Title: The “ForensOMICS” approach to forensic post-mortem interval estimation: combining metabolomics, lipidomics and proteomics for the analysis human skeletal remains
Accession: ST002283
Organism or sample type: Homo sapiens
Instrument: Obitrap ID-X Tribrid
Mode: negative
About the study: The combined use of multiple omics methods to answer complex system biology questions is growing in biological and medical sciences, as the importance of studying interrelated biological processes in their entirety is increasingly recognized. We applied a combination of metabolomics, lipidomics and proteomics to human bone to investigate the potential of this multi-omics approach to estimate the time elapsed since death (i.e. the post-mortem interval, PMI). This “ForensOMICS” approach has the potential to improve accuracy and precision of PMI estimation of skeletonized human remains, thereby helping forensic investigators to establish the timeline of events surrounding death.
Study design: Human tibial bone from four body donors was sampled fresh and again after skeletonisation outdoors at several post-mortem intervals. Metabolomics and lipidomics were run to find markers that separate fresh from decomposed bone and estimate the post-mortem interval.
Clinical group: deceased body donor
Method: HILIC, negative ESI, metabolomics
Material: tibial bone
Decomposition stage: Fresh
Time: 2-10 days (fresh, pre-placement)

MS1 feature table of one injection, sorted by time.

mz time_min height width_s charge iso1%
359.261 10.37 6.2e4 21 1 36
717.566 10.37 5.6e4 14 - -
793.608 10.37 5.4e4 26 - -
1038.822 10.39 1.8e5 15 - -
1027.740 10.39 6.9e4 5 - -
968.212 10.39 5.1e4 8 - -
652.622 10.40 2.0e5 4 1 42
726.659 10.40 1.7e5 4 1 40
913.605 10.40 1.3e5 19 1 66
834.654 10.40 1.3e5 21 - -
972.660 10.40 6.8e4 42 - -
927.713 10.40 6.7e4 8 - -
956.753 10.40 5.2e4 4 - -
1047.839 10.40 5.1e4 16 - -
908.641 10.40 4.0e4 19 - -
756.670 10.41 1.9e5 5 1 49
1101.872 10.41 1.3e5 16 - -
866.590 10.41 1.1e5 30 - -
939.774 10.41 9.5e4 14 1 29
1061.827 10.41 6.9e4 17 - -
759.613 10.41 6.6e4 17 - -
767.576 10.41 5.4e4 18 - -
981.673 10.41 5.3e4 17 - -
956.648 10.42 1.3e5 17 - -
847.667 10.42 8.9e4 16 - -
895.579 10.42 8.8e4 15 - -
692.618 10.42 7.9e4 5 1 48
1103.874 10.42 7.4e4 17 - -
1044.700 10.42 6.9e4 17 - -
1028.742 10.42 6.0e4 8 - -
831.652 10.42 5.9e4 11 - -
463.326 10.42 5.3e4 20 - -
1011.714 10.42 5.1e4 6 1 50
724.644 10.43 7.1e4 5 1 54
760.612 10.45 9.2e4 6 1 63
951.398 10.45 5.1e4 10 - -
738.658 10.45 4.1e4 5 - -
733.644 10.45 1.6e5 5 1 42
689.483 10.45 1.3e5 5 - -
699.841 10.45 1.3e5 4 - -
